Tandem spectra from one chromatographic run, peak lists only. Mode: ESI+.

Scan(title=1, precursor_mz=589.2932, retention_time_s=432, msms=[(103.056,13),(121.067,19),(123.116,11),(137.062,13),(147.080,51),(149.063,26),(164.105,18),(164.109,22),(177.054,33),(177.116,29),(232.174,25),(262.153,11),(266.121,12),(282.149,57),(312.166,16),(322.134,15),(342.040,11),(380.223,23),(381.220,13),(393.204,11),(395.235,16),(396.238,12),(430.200,100),(431.203,20),(432.212,14),(441.237,50),(458.200,22),(589.296,36)])

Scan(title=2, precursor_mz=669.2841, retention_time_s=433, msms=[(124.079,19),(147.042,14),(177.055,82),(178.060,12),(180.103,48),(245.070,65),(246.075,100),(247.078,17),(248.085,19),(257.156,12),(263.082,50),(264.087,20),(325.102,12),(338.144,12),(339.113,18),(352.120,16),(368.147,13),(377.126,13),(395.136,46),(396.143,33),(397.153,14),(423.663,13),(526.181,18),(528.208,14),(529.202,16),(530.197,13),(545.198,15),(667.369,12)])

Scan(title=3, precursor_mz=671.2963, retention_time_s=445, msms=[(145.028,4),(151.040,2),(177.055,12),(245.068,3),(246.076,43),(247.079,6),(259.096,3),(263.079,3),(264.087,4),(273.162,3),(283.095,3),(285.111,3),(299.137,6),(300.143,5),(301.155,100),(302.158,21),(354.132,5),(395.141,3),(396.145,13),(397.149,3),(528.201,5),(544.192,3),(546.214,6),(547.221,3)])

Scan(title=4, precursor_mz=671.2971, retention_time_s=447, msms=[(145.028,4),(177.055,6),(228.119,2),(245.071,2),(246.076,26),(247.079,7),(248.094,3),(264.090,2),(273.160,7),(274.163,2),(285.112,3),(299.141,5),(301.155,100),(302.159,26),(303.161,3),(368.134,2),(395.142,2),(396.146,9),(397.145,2),(528.203,4),(546.217,5)])

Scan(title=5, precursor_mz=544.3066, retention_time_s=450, msms=[(102.091,5),(103.041,8),(109.102,5),(112.104,5),(124.082,5),(126.067,5),(133.065,5),(162.112,100),(163.116,7),(177.057,6),(201.056,5),(215.183,5),(223.027,4),(233.058,4),(239.188,5),(250.937,5),(293.193,4),(324.687,4),(339.069,4),(341.202,5),(382.285,4),(383.200,5),(384.205,5),(387.108,4),(446.103,5),(472.240,4),(485.243,7),(486.255,5)])

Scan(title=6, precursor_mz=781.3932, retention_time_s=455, msms=[(133.101,3),(149.059,5),(161.069,3),(173.105,3),(299.135,3),(352.157,3),(355.270,3),(357.275,5),(385.885,3),(389.213,3),(391.039,3),(391.115,100),(391.268,4),(392.119,26),(393.123,8),(393.263,3),(413.267,42),(414.268,12),(414.334,3),(415.275,10),(416.286,4),(427.192,3),(443.314,3),(453.198,3),(454.183,3),(472.314,4),(491.283,3),(779.540,3)])

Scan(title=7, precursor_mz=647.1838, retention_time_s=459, msms=[(159.079,5),(177.053,10),(177.089,5),(279.132,6),(301.155,7),(335.121,14),(338.169,5),(343.184,6),(351.094,5),(391.125,5),(443.097,7),(470.157,7),(513.028,5),(536.156,12),(538.172,5),(549.176,8),(562.177,5),(563.185,5),(577.179,8),(587.174,14),(588.160,8),(589.168,6),(591.161,5),(605.174,100),(606.177,42),(607.172,39),(608.169,23),(609.172,21)])

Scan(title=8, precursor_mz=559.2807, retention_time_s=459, msms=[(105.072,26),(121.065,42),(147.081,39),(149.058,41),(166.087,22),(177.052,48),(177.111,18),(202.122,19),(208.058,14),(218.153,51),(226.127,17),(249.132,19),(250.123,25),(266.154,79),(350.176,19),(365.227,59),(366.206,74),(366.264,23),(367.212,31),(376.863,14),(384.277,15),(411.230,92),(412.228,27),(413.236,15),(414.204,100),(415.218,25),(425.091,15),(559.283,55)])

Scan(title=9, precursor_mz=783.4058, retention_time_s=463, msms=[(133.101,3),(145.031,3),(147.117,3),(149.135,3),(161.136,4),(177.055,10),(178.058,3),(221.155,2),(263.201,3),(285.116,3),(287.052,3),(340.266,3),(349.263,3),(357.280,38),(358.286,7),(369.136,3),(370.139,5),(391.116,100),(391.200,3),(392.120,25),(393.132,12),(397.269,2),(413.260,5),(415.281,34),(415.335,3),(416.286,8),(437.199,3),(483.191,3)])

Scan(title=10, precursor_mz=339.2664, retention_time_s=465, msms=[(107.052,15),(117.038,10),(119.052,20),(121.105,7),(131.050,7),(133.145,7),(136.058,9),(137.060,9),(145.030,61),(146.032,9),(147.044,100),(148.050,14),(149.059,19),(151.076,7),(159.112,9),(163.039,7),(173.055,9),(177.055,54),(178.059,9),(195.082,15),(199.149,7),(211.142,7),(215.071,12),(223.075,24),(224.079,10),(255.101,26),(256.107,6),(282.136,6)])

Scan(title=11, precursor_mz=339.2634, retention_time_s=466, msms=[(91.055,4),(107.050,10),(117.034,13),(117.061,4),(119.051,22),(121.068,5),(131.050,11),(134.035,4),(136.051,8),(137.059,8),(145.029,40),(146.033,6),(147.045,100),(148.051,7),(149.058,6),(151.072,9),(161.059,9),(177.055,55),(178.059,5),(189.054,6),(195.081,15),(219.073,3),(223.076,27),(224.078,6),(240.073,6),(255.102,14),(256.105,8),(337.242,4)])

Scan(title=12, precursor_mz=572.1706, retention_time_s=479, msms=[(145.031,16),(147.081,24),(164.102,12),(177.057,50),(178.060,19),(232.174,23),(249.139,12),(250.115,12),(253.140,13),(266.157,61),(267.160,13),(285.110,20),(352.199,14),(369.126,18),(380.221,32),(388.110,12),(392.046,14),(397.109,11),(414.205,100),(415.216,25),(425.097,24),(425.242,48),(426.247,13),(427.239,24),(442.202,17),(443.105,15),(447.267,12),(461.121,16)])

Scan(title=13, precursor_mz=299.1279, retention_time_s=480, msms=[(65.008,47),(91.057,41),(95.085,83),(106.089,53),(107.091,40),(133.101,52),(135.039,62),(141.064,53),(149.025,46),(160.120,41),(161.069,40),(168.094,40),(177.082,43),(181.064,39),(185.014,39),(189.913,50),(198.883,58),(217.059,40),(223.148,39),(225.133,56),(227.130,45),(249.004,44),(251.119,41),(256.259,42),(257.239,45),(258.280,47),(277.216,54),(284.294,100)])

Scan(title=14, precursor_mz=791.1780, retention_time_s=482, msms=[(124.086,12),(141.040,13),(143.051,17),(144.073,13),(166.092,14),(177.055,23),(187.178,12),(223.092,14),(277.084,14),(331.039,12),(352.105,12),(369.126,19),(375.175,13),(377.250,20),(405.003,12),(408.692,13),(425.276,13),(437.194,100),(438.201,29),(441.061,14),(459.080,16),(485.253,14),(591.237,15),(599.102,33),(600.116,15),(601.105,23),(691.315,13),(791.181,57)])

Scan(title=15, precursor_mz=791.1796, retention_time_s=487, msms=[(122.926,10),(177.054,21),(247.001,11),(270.954,10),(328.174,10),(365.019,11),(370.187,12),(375.251,12),(377.238,10),(405.011,10),(413.203,10),(415.211,13),(423.051,13),(437.195,100),(438.199,49),(440.207,10),(442.070,11),(443.092,11),(458.051,15),(459.079,14),(550.308,11),(584.071,20),(641.106,14),(642.115,16),(643.106,11),(763.232,11),(775.219,12),(791.186,27)])

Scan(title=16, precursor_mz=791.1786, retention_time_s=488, msms=[(133.071,7),(133.087,7),(143.048,21),(145.029,8),(177.055,21),(303.143,6),(316.126,7),(344.108,7),(347.099,7),(360.159,9),(369.058,7),(377.277,11),(397.070,8),(409.033,9),(423.051,8),(425.061,7),(425.086,9),(437.194,100),(438.198,35),(442.059,11),(459.071,26),(554.335,7),(599.097,14),(600.097,7),(601.115,8),(641.115,7),(642.103,10),(791.180,18)])

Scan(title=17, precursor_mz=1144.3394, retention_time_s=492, msms=[(155.072,20),(173.085,12),(243.034,8),(286.076,8),(345.150,9),(357.192,8),(362.119,8),(369.139,9),(388.105,13),(411.145,26),(425.093,23),(426.096,11),(443.103,11),(461.109,19),(572.180,11),(573.165,8),(595.713,8),(759.210,8),(775.206,100),(776.209,28),(776.342,11),(777.213,15),(777.399,7),(793.221,49),(793.304,10),(794.219,26),(795.202,10),(797.196,8)])

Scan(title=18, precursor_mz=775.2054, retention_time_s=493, msms=[(119.087,25),(145.029,14),(155.070,19),(178.062,15),(217.120,14),(264.071,14),(269.043,15),(277.068,30),(286.081,41),(323.084,16),(361.186,14),(362.229,17),(407.077,18),(407.276,20),(408.101,14),(409.171,25),(411.142,26),(425.093,56),(437.191,100),(438.195,29),(443.103,35),(443.202,14),(444.104,19),(461.124,19),(601.154,14),(655.454,14),(739.353,14),(775.205,28)])

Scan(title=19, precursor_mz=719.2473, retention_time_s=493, msms=[(119.052,6),(131.050,4),(136.113,4),(145.029,16),(146.032,4),(146.162,4),(147.046,12),(152.086,4),(166.090,4),(177.055,35),(178.061,4),(226.101,4),(231.066,7),(255.100,6),(257.083,6),(258.087,4),(259.097,7),(297.078,6),(353.275,5),(363.138,4),(369.136,5),(405.163,4),(407.218,4),(413.201,4),(437.193,100),(438.198,25),(478.751,5),(679.274,5)])

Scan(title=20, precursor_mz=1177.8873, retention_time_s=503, msms=[(339.269,6),(357.282,100),(358.284,26),(359.286,4),(375.291,18),(376.294,4),(393.301,2),(767.583,2),(785.595,12),(786.598,6)])

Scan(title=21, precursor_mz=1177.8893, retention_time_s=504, msms=[(339.270,7),(357.283,100),(358.284,30),(359.287,4),(375.292,19),(376.294,5),(393.300,2),(767.583,2),(785.597,11),(786.600,5)])

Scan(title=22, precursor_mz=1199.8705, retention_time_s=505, msms=[(415.285,100),(416.287,27),(417.289,5),(433.294,11),(434.297,3),(807.578,15),(808.581,8),(809.588,3)])

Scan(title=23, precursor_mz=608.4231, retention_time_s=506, msms=[(119.088,6),(135.117,10),(147.116,5),(175.150,6),(194.115,8),(195.137,6),(221.161,6),(235.168,5),(243.212,8),(247.169,6),(249.185,6),(261.181,6),(275.203,8),(357.281,100),(358.282,34),(359.285,7),(395.228,5),(403.257,6),(413.234,10),(414.241,6),(421.282,8),(429.234,10),(431.249,38),(432.253,13),(449.260,43),(450.261,26),(467.269,20),(468.266,6)])

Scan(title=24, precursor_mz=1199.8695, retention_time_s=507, msms=[(413.267,4),(415.284,100),(416.287,28),(417.290,6),(433.294,13),(434.298,4),(807.578,13),(808.583,8),(809.582,3)])

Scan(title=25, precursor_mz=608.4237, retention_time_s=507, msms=[(135.116,7),(137.133,6),(147.117,6),(149.129,8),(161.135,7),(189.158,7),(203.134,5),(215.179,9),(221.156,6),(247.166,7),(339.278,9),(357.279,100),(358.281,26),(403.260,6),(411.260,6),(413.245,12),(421.783,6),(429.230,10),(430.232,9),(431.245,24),(432.254,14),(447.244,26),(449.259,36),(450.263,19),(451.267,5),(465.246,7),(467.272,25),(468.271,6)])

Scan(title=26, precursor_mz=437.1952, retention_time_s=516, msms=[(103.037,10),(107.087,12),(121.113,11),(153.130,10),(161.132,10),(175.149,18),(176.160,10),(177.053,13),(187.151,18),(193.087,24),(202.030,10),(207.059,12),(210.185,10),(221.031,12),(224.910,10),(263.097,10),(273.222,10),(286.184,11),(299.261,25),(303.123,18),(331.242,11),(351.073,11),(357.208,12),(358.285,12),(375.259,16),(429.216,12),(435.272,38),(437.192,100)])

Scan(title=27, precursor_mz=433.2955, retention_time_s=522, msms=[(107.087,20),(119.084,30),(133.099,19),(135.085,21),(135.117,27),(147.122,28),(149.133,26),(161.132,23),(165.126,14),(195.133,30),(203.185,16),(215.179,19),(219.178,14),(227.183,15),(229.196,19),(247.174,15),(273.220,16),(276.207,22),(323.282,17),(357.281,81),(358.281,29),(373.229,14),(395.229,61),(396.223,15),(413.240,59),(414.240,45),(415.276,32),(431.247,100)])

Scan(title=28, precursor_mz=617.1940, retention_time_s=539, msms=[(133.103,12),(205.022,11),(317.358,12),(469.145,19),(471.149,32),(472.152,16),(519.157,16),(543.179,48),(545.169,25),(546.169,19),(547.168,28),(547.229,18),(558.168,14),(569.185,13),(571.170,32),(572.176,13),(573.163,21),(586.157,21),(587.204,46),(588.202,37),(589.196,23),(590.203,22),(591.194,27),(597.189,18),(599.190,12),(601.187,12),(615.193,100),(617.189,44)])

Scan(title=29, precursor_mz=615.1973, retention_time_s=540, msms=[(205.098,13),(347.216,13),(469.132,24),(471.158,31),(473.156,18),(474.148,18),(497.166,16),(498.164,13),(500.159,14),(501.108,14),(503.164,16),(542.129,14),(543.178,96),(543.252,13),(544.185,16),(545.163,45),(547.193,16),(569.181,20),(571.173,28),(572.173,16),(573.171,29),(587.199,67),(588.207,30),(589.192,51),(590.186,20),(597.197,23),(598.192,18),(615.195,100)])

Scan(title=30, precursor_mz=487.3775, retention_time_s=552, msms=[(54.015,9),(84.087,11),(109.102,10),(116.072,8),(131.085,9),(159.076,9),(165.134,11),(183.113,9),(207.070,9),(213.083,9),(259.175,9),(267.126,8),(279.049,9),(311.189,11),(313.277,9),(313.305,11),(329.202,12),(335.192,9),(343.207,9),(353.767,9),(361.666,10),(371.232,9),(396.488,10),(402.164,10),(446.170,9),(455.175,10),(484.435,9),(487.377,100)])

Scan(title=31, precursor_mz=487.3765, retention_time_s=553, msms=[(108.087,11),(136.090,11),(146.102,11),(149.128,11),(163.119,12),(177.049,17),(191.098,11),(201.133,11),(202.058,10),(208.176,10),(227.178,11),(237.085,10),(240.087,10),(260.038,11),(275.270,12),(298.156,10),(303.036,11),(309.151,11),(312.192,12),(313.270,11),(327.184,11),(347.203,14),(404.160,10),(406.156,11),(411.050,12),(437.182,10),(439.011,10),(487.377,100)])

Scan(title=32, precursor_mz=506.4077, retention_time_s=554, msms=[(61.016,9),(104.109,24),(126.961,8),(132.102,13),(139.100,8),(161.135,9),(166.055,8),(210.996,9),(214.108,9),(273.160,9),(284.203,8),(285.078,10),(293.176,10),(295.220,9),(310.185,9),(312.335,8),(313.281,10),(340.011,9),(344.689,9),(347.926,9),(366.057,8),(366.251,10),(375.911,8),(380.263,10),(471.316,8),(482.333,9),(504.355,11),(506.406,100)])

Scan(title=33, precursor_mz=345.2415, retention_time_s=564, msms=[(91.059,8),(119.052,9),(125.839,7),(137.098,7),(149.098,8),(154.951,7),(161.090,7),(165.093,8),(165.157,7),(167.078,7),(177.126,8),(179.032,7),(190.102,8),(195.134,10),(203.159,8),(205.087,9),(207.059,8),(235.883,8),(249.861,8),(259.200,7),(264.272,7),(267.136,7),(285.186,7),(313.180,8),(314.175,7),(343.229,34),(343.275,7),(345.241,100)])

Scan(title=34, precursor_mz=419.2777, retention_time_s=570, msms=[(119.083,10),(120.087,6),(133.104,5),(149.108,7),(159.114,11),(161.133,6),(179.015,5),(184.118,6),(199.113,6),(206.070,5),(210.131,6),(235.949,6),(239.003,5),(247.207,5),(253.136,5),(266.214,6),(290.162,7),(317.246,11),(335.188,8),(341.149,6),(341.242,5),(353.076,5),(359.259,10),(369.257,5),(385.342,5),(410.156,5),(416.330,5),(419.279,100)])

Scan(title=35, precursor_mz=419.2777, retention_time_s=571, msms=[(91.057,6),(99.967,6),(119.024,7),(120.011,8),(122.101,11),(133.109,6),(135.122,6),(149.130,6),(154.012,5),(161.138,5),(162.146,8),(193.203,6),(199.091,5),(217.962,6),(257.234,7),(265.161,6),(272.195,6),(303.690,6),(304.099,6),(317.240,8),(321.222,5),(323.209,6),(335.197,8),(339.007,6),(341.235,6),(359.250,10),(380.674,5),(419.278,100)])

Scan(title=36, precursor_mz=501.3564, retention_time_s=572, msms=[(131.086,6),(133.106,6),(147.038,6),(151.061,5),(158.034,5),(173.022,5),(177.059,5),(177.166,9),(187.142,5),(202.024,6),(212.129,7),(225.041,6),(235.233,6),(247.174,8),(257.150,7),(261.018,6),(278.114,8),(313.249,6),(314.210,6),(318.240,6),(324.060,6),(335.175,5),(375.225,7),(397.756,6),(448.331,7),(469.367,6),(499.373,20),(501.357,100)])

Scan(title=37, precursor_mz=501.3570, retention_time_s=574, msms=[(59.928,9),(121.060,9),(130.053,11),(154.162,10),(159.123,10),(164.114,10),(167.040,10),(181.093,9),(203.183,9),(215.136,11),(217.106,9),(224.094,9),(232.215,12),(241.092,9),(260.200,9),(267.211,11),(324.250,11),(342.254,10),(357.219,12),(367.221,10),(378.900,9),(392.725,9),(401.256,9),(429.204,9),(469.365,11),(498.319,9),(499.366,27),(501.357,100)])

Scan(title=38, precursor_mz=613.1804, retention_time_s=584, msms=[(140.068,12),(151.135,9),(178.089,10),(277.206,9),(301.143,11),(307.271,10),(317.209,100),(317.264,15),(321.242,22),(337.180,12),(343.221,10),(345.245,19),(354.258,9),(439.833,11),(485.176,11),(486.166,10),(487.154,13),(514.158,11),(546.190,10),(569.165,14),(572.159,11),(584.172,11),(585.196,11),(587.193,27),(588.192,11),(589.175,12),(597.143,18),(613.181,83)])

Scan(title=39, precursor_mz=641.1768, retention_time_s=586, msms=[(255.089,18),(317.209,46),(319.228,16),(321.243,28),(335.165,15),(340.197,15),(341.176,22),(343.223,35),(344.225,20),(345.235,14),(347.256,23),(353.169,19),(365.131,14),(495.161,22),(496.128,14),(553.175,14),(568.145,19),(568.155,19),(569.143,24),(569.191,23),(570.149,20),(595.168,70),(596.178,27),(597.183,94),(598.188,58),(599.181,100),(600.187,35),(601.171,25)])

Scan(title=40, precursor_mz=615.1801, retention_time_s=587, msms=[(121.104,14),(155.071,14),(213.157,14),(293.209,44),(315.188,34),(317.210,67),(318.212,16),(319.222,31),(320.240,14),(321.244,52),(327.236,23),(328.237,16),(343.224,35),(345.243,16),(347.259,67),(456.130,14),(456.349,14),(473.138,14),(511.138,23),(515.142,14),(541.135,15),(571.164,31),(585.181,48),(586.194,16),(587.178,19),(588.197,16),(613.181,100),(615.181,60)])

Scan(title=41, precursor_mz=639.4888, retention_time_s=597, msms=[(130.066,7),(151.117,9),(214.126,8),(239.132,47),(240.136,17),(257.142,54),(275.151,100),(276.155,28),(293.165,32),(293.214,9),(294.168,12),(319.232,27),(321.250,8),(322.236,8),(335.168,9),(341.211,10),(342.225,8),(343.223,37),(344.227,9),(345.237,9),(347.255,8),(349.229,8),(351.250,8),(439.313,12),(457.325,19),(569.188,9),(596.179,11),(597.168,15)])

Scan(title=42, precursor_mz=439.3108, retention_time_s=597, msms=[(105.070,13),(109.104,14),(110.993,8),(140.070,20),(141.077,11),(149.144,9),(163.146,8),(184.104,9),(191.098,8),(198.052,9),(201.190,24),(202.194,11),(238.170,9),(239.133,46),(240.135,16),(257.142,67),(257.174,13),(258.151,12),(275.153,100),(276.158,16),(293.162,34),(328.192,8),(337.165,10),(337.216,8),(419.196,9),(437.184,11),(437.238,9),(439.312,11)])

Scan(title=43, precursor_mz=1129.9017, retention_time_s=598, msms=[(149.133,3),(163.148,3),(169.123,3),(177.163,3),(191.180,2),(195.138,3),(209.154,2),(223.169,3),(245.227,2),(249.185,3),(263.201,3),(277.216,2),(323.274,4),(341.284,15),(342.288,3),(359.296,100),(360.299,24),(361.302,3)])

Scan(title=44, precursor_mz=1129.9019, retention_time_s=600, msms=[(149.133,4),(163.148,3),(169.122,3),(177.163,3),(191.180,2),(195.138,3),(205.196,2),(209.153,3),(223.170,2),(245.226,2),(249.186,3),(263.201,3),(323.273,4),(341.284,12),(342.288,3),(359.296,100),(360.298,22),(361.301,3)])

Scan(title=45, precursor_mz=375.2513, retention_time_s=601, msms=[(107.084,6),(109.100,4),(125.093,4),(135.117,4),(138.110,6),(147.119,10),(151.078,4),(163.148,4),(168.987,5),(174.024,4),(179.103,4),(185.139,6),(187.113,4),(189.159,5),(201.165,4),(219.137,4),(229.196,5),(239.092,4),(245.229,7),(257.143,4),(267.216,4),(273.108,4),(291.133,4),(314.136,4),(353.182,5),(358.267,4),(373.228,4),(375.250,100)])

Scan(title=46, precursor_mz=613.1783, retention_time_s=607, msms=[(249.183,5),(301.139,22),(302.142,8),(315.192,5),(317.205,11),(319.224,100),(320.225,8),(333.279,5),(335.129,6),(413.209,13),(415.210,9),(431.227,5),(483.152,7),(485.162,5),(486.159,6),(511.120,5),(556.144,6),(557.193,20),(558.188,5),(559.183,10),(567.179,9),(568.229,5),(584.174,6),(585.184,10),(586.182,6),(611.166,6),(611.286,17),(613.179,38)])

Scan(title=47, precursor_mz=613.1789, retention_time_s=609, msms=[(99.049,6),(149.131,9),(163.142,8),(279.226,6),(301.141,27),(302.141,7),(311.184,6),(317.208,12),(319.225,100),(320.227,24),(335.128,6),(359.300,7),(451.273,7),(511.140,11),(551.268,6),(555.179,10),(557.188,14),(559.184,6),(560.191,6),(561.186,6),(567.172,7),(569.167,7),(585.174,17),(586.179,6),(587.183,6),(611.163,6),(611.294,21),(613.178,29)])

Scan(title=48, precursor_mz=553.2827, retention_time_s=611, msms=[(186.081,2),(203.030,2),(275.167,2),(277.218,2),(311.130,2),(351.155,2),(413.207,2),(421.205,3),(451.212,2),(453.272,4),(454.261,2),(465.230,6),(474.333,2),(479.274,2),(481.262,4),(507.289,2),(509.252,6),(510.253,5),(511.266,2),(511.299,2),(524.238,3),(525.285,11),(526.288,2),(535.277,3),(536.279,3),(551.273,2),(551.357,20),(553.282,100)])

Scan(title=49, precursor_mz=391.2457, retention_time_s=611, msms=[(95.089,10),(97.030,12),(109.102,22),(121.102,11),(126.098,11),(127.082,10),(131.091,10),(147.122,11),(155.083,11),(157.098,10),(161.137,17),(175.145,10),(183.089,11),(185.015,12),(211.088,14),(215.187,13),(225.142,12),(227.104,11),(239.139,10),(247.094,10),(259.130,11),(273.147,10),(275.186,12),(312.170,13),(315.296,10),(333.165,13),(351.163,15),(391.244,100)])

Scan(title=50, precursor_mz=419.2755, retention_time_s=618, msms=[(111.085,18),(129.071,15),(143.064,15),(147.119,16),(159.118,15),(162.143,15),(181.123,15),(194.041,16),(215.187,20),(227.088,16),(230.169,17),(284.106,16),(293.105,17),(294.135,20),(314.979,18),(315.240,18),(321.213,30),(322.148,15),(333.180,15),(339.221,35),(341.281,20),(357.230,43),(357.273,22),(358.235,15),(358.285,21),(375.245,20),(417.254,30),(419.279,100)])

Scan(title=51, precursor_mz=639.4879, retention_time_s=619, msms=[(207.100,5),(249.180,3),(301.157,3),(321.210,27),(322.215,7),(323.255,46),(323.302,5),(324.262,11),(325.273,4),(327.225,4),(336.250,4),(337.272,69),(338.274,23),(338.370,3),(339.221,74),(339.272,5),(340.226,21),(341.213,8),(351.419,4),(357.232,100),(358.233,19),(359.236,4),(375.071,3),(375.243,45),(376.246,13),(623.252,3),(636.505,5),(639.484,19)])

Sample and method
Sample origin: Homo sapiens
Instrument: maXis
Study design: MS/MS data were collected from human stool samples in a time course study.
Material: stool
Method: maXis instrument, MS/MS
Title: Human Stool Study from Human Stool
MassIVE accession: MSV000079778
